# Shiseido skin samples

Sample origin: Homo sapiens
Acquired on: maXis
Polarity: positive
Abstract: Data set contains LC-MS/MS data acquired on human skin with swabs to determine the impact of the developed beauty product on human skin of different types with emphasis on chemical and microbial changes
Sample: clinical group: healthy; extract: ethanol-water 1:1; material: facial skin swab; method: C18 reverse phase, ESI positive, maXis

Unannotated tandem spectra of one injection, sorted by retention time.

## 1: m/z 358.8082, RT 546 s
90.050	20
149.133	19
189.074	22
190.902	100
192.030	17
192.899	19
208.915	16
283.185	13
356.287	13
357.260	19

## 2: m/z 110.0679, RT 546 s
93.044	25
110.072	100

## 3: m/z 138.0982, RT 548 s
137.068	53
137.105	47
138.101	100

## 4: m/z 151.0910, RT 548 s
110.070	100
110.092	29
118.965	52
119.965	23
135.091	55
151.090	60

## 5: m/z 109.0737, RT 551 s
108.080	24
109.075	100

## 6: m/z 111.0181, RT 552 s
110.072	100
111.065	48
111.088	28

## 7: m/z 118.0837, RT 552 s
118.083	100

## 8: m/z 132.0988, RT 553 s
86.096	100
115.964	18

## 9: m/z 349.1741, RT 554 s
163.917	13
231.087	10
249.186	10
308.889	3
347.203	8
349.178	100

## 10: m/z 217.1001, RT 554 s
80.947	6
83.062	5
176.953	8
217.104	100

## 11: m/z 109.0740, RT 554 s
108.085	28
109.075	100
109.352	2

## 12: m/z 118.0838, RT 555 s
115.960	15
118.086	100
